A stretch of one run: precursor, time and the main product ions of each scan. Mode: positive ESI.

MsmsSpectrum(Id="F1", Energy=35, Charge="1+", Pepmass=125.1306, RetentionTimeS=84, x=np.array([61.0916,62.0886,61.0823,71.8840,58.0736]), height=np.array([999,163,147,136,117]))

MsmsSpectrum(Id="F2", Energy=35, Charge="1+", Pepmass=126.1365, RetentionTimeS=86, x=np.array([62.0885,61.0917,126.1361,42.0416,65.0865,48.0744,60.0743,44.0462,58.0697,49.0584,69.0332,84.9594]), height=np.array([999,256,164,124,106,101,97,81,63,39,30,23]))

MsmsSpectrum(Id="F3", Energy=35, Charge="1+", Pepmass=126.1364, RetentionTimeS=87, x=np.array([63.0918,43.0177,62.0884,62.0951,44.9481,97.0748,104.0126,45.9713]), height=np.array([999,781,560,288,248,227,211,211]))

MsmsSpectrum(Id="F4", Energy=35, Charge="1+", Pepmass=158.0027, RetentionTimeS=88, x=np.array([78.9967,97.0072,70.0648,106.9916,71.0682,125.0021,80.9447,60.9862,116.9658,54.9466,111.9679,70.9415,98.9552,55.9342,112.0944,57.0697,139.9819,41.0384,79.9489,43.0177,55.0541,115.9697,63.0019,84.0806,95.0853,111.0914,88.9524,58.0648,72.9368,112.0752,42.0337,67.0539,149.0919,43.0540,53.9388]), height=np.array([999,924,562,488,299,221,191,170,169,163,114,111,68,58,46,44,43,42,41,40,39,34,33,31,30,30,25,25,24,24,23,23,23,22,22]))

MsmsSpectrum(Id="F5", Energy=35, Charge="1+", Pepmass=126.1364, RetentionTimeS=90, x=np.array([62.0884,61.0916,126.1360,42.0416,65.0865,84.9594,48.0744,60.0743,56.9645,69.0332,58.0697,44.0462,41.0384,49.0584,89.9396,71.9291,72.9369,107.9498]), height=np.array([999,271,154,147,117,90,86,83,78,75,61,58,37,37,29,28,27,22]))

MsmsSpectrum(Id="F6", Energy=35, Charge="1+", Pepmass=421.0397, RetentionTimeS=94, x=np.array([187.0015,161.0221,287.0175,259.0225,214.9963,116.9658,185.9953,187.0378,233.0071,258.9861,276.9966,185.0222,241.0120,209.9952,215.0325,277.0330,160.0159,305.0282,257.0066,98.9552,300.9966,233.0436,349.0184,211.0011,205.0123,213.0173,197.0224,229.0120,331.0069,140.9659,152.9661,303.0121,186.0316,194.9764,186.0050,143.0116]), height=np.array([999,614,301,294,287,231,214,207,181,132,110,104,97,94,92,90,81,78,76,66,60,56,56,52,49,44,42,40,36,35,34,33,30,29,29,28]))

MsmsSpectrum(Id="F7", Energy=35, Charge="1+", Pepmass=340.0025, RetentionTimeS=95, x=np.array([106.0010,87.9905,152.0064,223.9911,170.0170,205.9807,194.9899,193.9839,149.9910,267.9810,151.9732,175.9736,176.9796,249.9703,150.9999,178.0224,196.0326,55.9342,161.9910,132.9565,90.9475,169.0106,160.9847,105.9680,134.9704,132.9896,133.9625,88.9666,177.9860,252.0850,188.9555,236.8817,106.9797,55.0415,111.8808,89.9729]), height=np.array([999,598,555,468,375,306,281,255,217,191,165,158,122,117,111,108,105,98,84,82,79,76,75,74,69,67,66,66,66,65,61,60,56,55,54,53]))

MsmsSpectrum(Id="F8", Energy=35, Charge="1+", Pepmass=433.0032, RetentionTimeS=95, x=np.array([182.9764,227.0328,161.0221,116.9658,229.0485,156.9971,226.0265,252.0056,255.0276,187.0016,236.9978,389.0128,241.0228,185.9952,98.9552,201.0535,211.0378,160.0159,273.0384,299.0175,245.0431,253.0121,271.0227,158.0034,132.9868,371.0024,98.9838,184.9895,134.9993,183.9827,209.0224,208.0159,159.0097,343.0065,225.0201,187.0376]), height=np.array([999,924,916,854,729,708,677,535,519,456,421,365,344,339,324,317,314,306,293,268,243,225,220,214,197,197,190,189,189,176,162,156,151,148,137,131]))

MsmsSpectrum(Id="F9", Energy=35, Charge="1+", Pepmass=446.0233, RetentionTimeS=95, x=np.array([223.9916,205.9809,106.0012,149.9911,87.9907,151.9735,152.0067,133.9629,177.9862,150.0244,170.0173,222.0424,134.9707,402.0328,89.9730,180.0018,194.9905,161.9916,356.0279,72.0806,168.0016,176.9798,135.0039,162.9988,195.9966,150.0578,133.9965,312.0376,90.9475,71.9625,193.9841,72.9370]), height=np.array([999,775,360,290,196,169,119,97,82,82,57,57,50,42,41,40,37,37,36,36,32,31,31,31,28,27,26,26,25,22,20,20]))

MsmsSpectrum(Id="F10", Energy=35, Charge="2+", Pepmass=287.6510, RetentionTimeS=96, x=np.array([84.0443,175.1189,72.0807,169.0607,331.2087,194.6187,274.1873,270.1787,129.1021,388.2301,87.0552,141.0658,115.0501,223.1295,102.0548,70.0650,158.0923,116.0705,166.1079,252.1680,224.1734,96.0443,113.9636,198.0871,113.0708,116.9660,445.2515,80.1308,269.6402,142.0975,255.1088,283.1039,115.0864,187.0019,112.0868,238.0820]), height=np.array([999,619,524,458,308,261,260,233,224,220,210,195,175,166,148,143,121,114,107,88,86,70,68,60,55,54,51,49,48,46,46,45,44,42,39,38]))

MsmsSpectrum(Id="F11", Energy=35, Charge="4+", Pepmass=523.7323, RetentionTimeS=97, x=np.array([616.9506,616.6165,617.2852,217.0818,593.2722,245.0767,592.9377,110.0711,593.6056,523.7313,181.0608,617.6185,519.4802,659.3231,199.0710,756.4094,573.9312,519.7306,178.2918,659.8254,519.2301,586.9333,587.2701,316.1138,752.3516,752.8558,717.3369,669.3780,610.9454,218.0853,407.1664,574.2659,593.9405,253.0935,757.4144,246.0801]), height=np.array([999,924,614,546,511,481,356,251,245,222,199,138,104,98,96,94,88,86,81,71,70,70,66,60,58,58,48,48,47,47,46,45,45,42,41,40]))

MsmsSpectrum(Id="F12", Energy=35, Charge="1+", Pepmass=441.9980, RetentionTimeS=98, x=np.array([223.9915,219.9665,201.9557,205.9808,106.0012,149.9911,145.9660,101.9761,83.9656,149.9608,173.9608,191.9714,87.9906,218.0172,147.9815,151.9735,398.0073,152.0066,145.9991,148.0118,131.9503,133.9630,132.9581,170.0171,333.9916,308.0128,177.9861,134.9707,174.0272,165.9923,175.9761,194.9899,352.0017,168.0017,87.9606,182.0808]), height=np.array([999,968,839,751,328,266,262,217,198,170,144,143,133,131,123,114,104,92,85,85,76,72,66,59,57,55,52,51,51,49,47,44,44,40,39,39]))

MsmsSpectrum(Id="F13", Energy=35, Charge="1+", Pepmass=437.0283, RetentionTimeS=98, x=np.array([161.0221,187.0014,116.9658,233.0734,185.9952,241.0229,230.0514,231.0577,229.0453,259.0526,205.0783,255.0246,393.0378,162.0284,134.9993,160.0158,277.0631,98.9553,219.9660,215.0628,201.9552,256.0307,275.0467,249.0678,204.0721,302.0365,346.0263,184.9887,171.0063,189.0504,186.0284,214.9966,375.0269,274.0413,211.0342,248.0618]), height=np.array([999,674,604,552,493,438,377,370,359,315,310,276,261,260,245,188,185,178,168,168,159,153,144,128,124,119,116,112,108,106,104,102,101,94,91,89]))

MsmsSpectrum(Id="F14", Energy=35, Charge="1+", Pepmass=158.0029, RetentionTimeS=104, x=np.array([78.9967,97.0072,106.9916,60.9862,125.0021,80.9447,116.9657,54.9467,98.9552,70.0649,63.0019,139.9819,55.9341,111.9679,56.9645,75.9351,55.0540,70.9416,79.9486,41.0384,72.9369,95.0853,42.0336,43.0177,57.0696]), height=np.array([999,797,469,212,195,167,104,53,48,43,40,39,37,34,34,29,28,25,24,23,22,22,21,20,20]))

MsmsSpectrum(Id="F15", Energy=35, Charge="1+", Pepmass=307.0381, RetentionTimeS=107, x=np.array([172.9888,173.9951,202.9962,171.9825,116.9658,58.0364,201.9900,231.0245,57.0301,80.9448,260.0258,200.9837,154.9784,105.0481,230.0180,155.9845,104.0418,259.0192,289.0268,98.9552,221.0068,213.0139,170.9762,288.0202,185.0333,76.0469,153.9722,56.0239]), height=np.array([999,895,576,497,387,268,120,98,92,84,60,57,55,53,46,45,44,44,41,38,38,30,25,24,24,23,21,20]))

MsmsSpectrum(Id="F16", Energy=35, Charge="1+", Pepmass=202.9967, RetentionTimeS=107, x=np.array([80.9447,116.9658,57.0302,98.9553,58.0364,172.9889,56.0239,154.9782,171.9825,173.9952,153.9721,56.9646,155.9846,105.0482,108.0223,99.0169,102.0911,151.0833,64.9499,173.9873,117.9720,126.9613,64.0931,117.9656]), height=np.array([999,959,620,446,350,287,262,193,141,112,100,70,61,59,45,41,40,30,27,26,25,23,21,21]))

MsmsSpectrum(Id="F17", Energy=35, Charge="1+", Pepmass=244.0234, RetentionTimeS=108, x=np.array([116.9658,80.9447,172.9888,98.9552,173.9951,154.9782,139.9817,57.0301,155.9845,58.0364,202.9961,171.9824,153.9718,197.0109,56.0239,201.9898,196.0047,121.9573,140.9881,117.9719,200.9833,79.9487,155.9390,46.0649,210.9964,86.9896,121.9714,226.9892,60.9040,153.1207,95.1230,126.0117,53.9586,55.9340]), height=np.array([999,763,637,436,434,391,390,306,289,279,239,228,172,140,120,99,95,70,67,64,46,29,27,25,25,24,24,23,22,22,22,22,21,21]))

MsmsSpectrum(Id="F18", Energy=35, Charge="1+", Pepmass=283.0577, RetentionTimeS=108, x=np.array([179.0163,56.9646,113.9939,161.0056,197.0268,178.0100,132.0045,159.9994,196.0206,158.9930,150.0149,177.0038,202.9967,89.0595,58.0365,116.9661,172.9892,283.0574,173.9955,57.0697,83.0854,112.9877,265.0473]), height=np.array([999,919,480,325,290,283,271,262,85,75,71,70,48,42,35,34,34,34,24,22,21,21,20]))

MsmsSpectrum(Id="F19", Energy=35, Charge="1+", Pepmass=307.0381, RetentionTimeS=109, x=np.array([173.9890,174.9953,203.9967,58.0364,172.9887,173.9954,134.0372,202.9960,117.9657,171.9826,116.9659,155.9781,156.9844,181.0492,261.0276,267.0797,57.0301,133.0313,172.9815,154.9782,116.0268,174.9866,155.9847,81.9447,285.0905,153.9721,63.9707,59.0397,80.9448,51.9827]), height=np.array([999,960,909,774,671,560,512,427,394,345,333,318,290,286,283,261,258,254,237,201,186,185,177,176,176,164,147,145,141,119]))

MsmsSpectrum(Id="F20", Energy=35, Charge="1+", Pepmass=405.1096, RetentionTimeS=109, x=np.array([179.0161,283.0571,161.0054,197.0265,178.0099,159.9992,202.9963,253.9329,56.9645,265.0468,158.9931,301.0683,196.0199,113.9938,177.0037]), height=np.array([999,407,368,284,128,112,91,71,64,53,47,47,35,27,24]))

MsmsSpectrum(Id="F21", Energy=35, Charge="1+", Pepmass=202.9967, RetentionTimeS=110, x=np.array([116.9658,80.9447,57.0301,172.9888,58.0364,171.9825,56.0239,98.9552,173.9950,117.0275,154.9781,114.9710,64.9497,134.9767,170.9747,55.0175,78.9493,63.0159,97.1007,47.9476,117.9657]), height=np.array([999,612,439,350,249,188,185,150,79,31,28,28,27,27,26,26,26,26,23,23,23]))

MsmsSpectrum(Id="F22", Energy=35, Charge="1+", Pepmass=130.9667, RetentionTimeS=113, x=np.array([86.0961,85.0556,75.0259,79.8704]), height=np.array([999,382,322,318]))

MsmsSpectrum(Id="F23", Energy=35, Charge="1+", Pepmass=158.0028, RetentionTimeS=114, x=np.array([78.9967,97.0072,106.9916,60.9862,125.0021,80.9447,116.9658,55.9342,70.0649,98.9552,63.0019,111.9680,54.9467,43.0177,70.9416,98.0598,114.9707,55.0541,67.0541,75.9352,72.9369,41.0384,139.9821,95.0854,46.0286,79.9486,57.0696]), height=np.array([999,887,555,234,209,174,112,76,57,47,45,43,41,40,37,33,32,30,29,28,28,27,26,24,24,22,22]))

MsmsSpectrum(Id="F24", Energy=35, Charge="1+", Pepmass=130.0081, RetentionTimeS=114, x=np.array([84.0804,78.9968,97.0075,60.9863,84.0443,48.0114]), height=np.array([999,872,692,661,575,380]))

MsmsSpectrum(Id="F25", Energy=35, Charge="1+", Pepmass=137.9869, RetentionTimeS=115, x=np.array([78.9494,114.9705,96.9600,137.9864,55.9342,81.0696,95.0852,79.0539]), height=np.array([999,518,198,104,36,35,32,24]))

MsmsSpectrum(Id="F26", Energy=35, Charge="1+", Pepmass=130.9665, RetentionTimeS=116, x=np.array([75.0258,71.9291,80.9447,89.9396,84.0806,93.0362,72.9368,43.0177,41.0385,56.9646,42.0337,86.0963,87.0440,68.9969,96.9738,68.9427,105.0979,57.9512,44.0494]), height=np.array([999,929,763,664,625,582,548,528,524,493,469,407,378,373,331,325,311,310,309]))

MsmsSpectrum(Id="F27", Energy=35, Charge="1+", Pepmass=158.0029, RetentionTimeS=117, x=np.array([78.9967,97.0072,106.9915,125.0021,60.9862,80.9447,116.9657,54.9467,111.9679,55.9341,98.9552,70.0648,63.0018,139.9818,70.9416,42.0337,56.9645,79.9486,41.0385,43.0177,72.9370,67.0539,95.0853,57.0696]), height=np.array([999,826,498,226,192,129,86,81,61,46,40,36,35,30,28,26,25,24,24,23,23,22,21,21]))

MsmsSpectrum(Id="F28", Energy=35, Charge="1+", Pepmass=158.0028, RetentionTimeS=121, x=np.array([78.9967,97.0072,106.9916,60.9862,125.0020,80.9447,116.9658,54.9466,55.9341,111.9678,63.0019,98.9552,70.9415,79.9487,139.9818,95.0852,70.0649,75.9349,43.0177,72.9369,55.0539,41.0385,57.0697,58.0648,88.9522,56.9646]), height=np.array([999,955,515,258,221,160,103,97,65,59,51,48,40,40,33,33,32,28,25,24,24,23,21,21,21,20]))

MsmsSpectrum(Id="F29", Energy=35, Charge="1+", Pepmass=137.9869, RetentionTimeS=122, x=np.array([78.9494,114.9705,96.9599,137.9865,81.0695,55.9341,95.0852,61.9467,65.0384,110.0598]), height=np.array([999,592,204,120,44,37,35,29,27,21]))

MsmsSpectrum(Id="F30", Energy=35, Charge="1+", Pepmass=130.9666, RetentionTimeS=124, x=np.array([86.0961,75.0258,58.0035,121.0145,123.0831,100.8911,48.9593]), height=np.array([999,362,267,256,251,248,245]))

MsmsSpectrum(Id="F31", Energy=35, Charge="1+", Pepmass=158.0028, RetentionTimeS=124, x=np.array([78.9967,97.0072,106.9916,125.0021,60.9862,80.9448,116.9657,54.9466,98.9551,55.9342,111.9680,70.9414,63.0019,139.9819,70.0649,41.0385,55.0540,43.0178,95.0850,79.9486,57.0696,72.9368]), height=np.array([999,925,549,219,214,126,110,79,50,49,48,48,46,43,35,32,29,29,25,25,25,23]))

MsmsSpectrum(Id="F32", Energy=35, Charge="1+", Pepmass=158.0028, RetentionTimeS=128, x=np.array([78.9967,97.0072,106.9915,60.9862,125.0021,80.9447,116.9658,111.9679,54.9467,70.9415,63.0018,55.9342,98.9551,139.9819,70.0648,43.0177,67.0539,95.0852,72.9369,115.9698,41.0385]), height=np.array([999,841,457,224,188,136,84,72,65,61,47,46,36,30,25,24,23,22,21,21,20]))

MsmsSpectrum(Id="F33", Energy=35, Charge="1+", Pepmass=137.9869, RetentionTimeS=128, x=np.array([78.9494,114.9705,96.9600,137.9864,81.0696,55.9341,95.0852]), height=np.array([999,642,189,121,52,38,26]))

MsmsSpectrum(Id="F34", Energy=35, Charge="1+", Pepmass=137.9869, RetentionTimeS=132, x=np.array([78.9495,114.9705,96.9600,137.9865,81.0696,95.0853,55.9342]), height=np.array([999,639,206,117,43,30,30]))

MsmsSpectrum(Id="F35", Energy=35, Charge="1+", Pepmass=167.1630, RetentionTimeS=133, x=np.array([84.9594,80.9447,116.9658,56.9645,79.9486,98.9552,42.0337,115.9696,64.9499,139.9817,102.9699,121.1572,97.9591,167.1624,43.0177,149.0445,73.0465,79.0539,144.9605,61.0917,138.9855,151.0236,63.9537,65.0865,93.0695,81.0696]), height=np.array([999,432,320,189,149,141,138,112,93,91,67,58,53,50,42,33,30,29,27,27,25,25,24,24,23,20]))

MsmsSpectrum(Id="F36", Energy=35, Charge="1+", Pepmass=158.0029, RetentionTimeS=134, x=np.array([78.9967,97.0073,106.9916,125.0021,60.9862,116.9658,80.9447,54.9466,111.9680,70.9415,55.9342,63.0019,98.9552,139.9819,72.9368,56.9647,70.0649,43.0177,75.9352]), height=np.array([999,829,484,217,187,131,111,85,61,57,53,41,35,31,30,28,23,23,21]))

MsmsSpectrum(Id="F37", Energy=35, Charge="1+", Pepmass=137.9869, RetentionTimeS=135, x=np.array([78.9495,114.9705,96.9600,137.9865,81.0696,95.0853,55.9342,67.0540]), height=np.array([999,569,183,99,52,31,26,20]))

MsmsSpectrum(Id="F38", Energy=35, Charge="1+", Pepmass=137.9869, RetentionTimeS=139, x=np.array([78.9494,114.9705,96.9600,137.9865,81.0695,61.9468,95.0851,41.0385,67.0541]), height=np.array([999,454,187,76,49,39,23,23,22]))

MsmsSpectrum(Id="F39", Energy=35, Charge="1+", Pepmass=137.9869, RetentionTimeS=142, x=np.array([78.9494,114.9705,96.9599,137.9865,81.0695,95.0852,67.0540,55.9342]), height=np.array([999,538,197,91,50,36,23,22]))

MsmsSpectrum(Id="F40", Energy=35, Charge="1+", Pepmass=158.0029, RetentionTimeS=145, x=np.array([78.9967,97.0072,106.9916,125.0021,60.9862,80.9447,54.9467,111.9679,116.9658,70.9415,55.9341,98.9553,63.0018,72.9368,139.9819,115.9699,88.9522,55.0540,43.0177,70.0649,95.0854,79.9485]), height=np.array([999,836,519,224,198,122,91,84,80,51,51,47,35,34,26,24,24,23,22,22,21,20]))

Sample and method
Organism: Homo sapiens
Acquired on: Thermo Orbitrap Fusion Lumos Tribrid
Sample: material: bone marrow serum; time: day 28 after CAR T infusion; method: reversed-phase positive; clinical group: leukemia, long-term responder to CD19 CAR T therapy; treatment: CD19 CAR T cell therapy; sample source: Bone marrow serum
Study: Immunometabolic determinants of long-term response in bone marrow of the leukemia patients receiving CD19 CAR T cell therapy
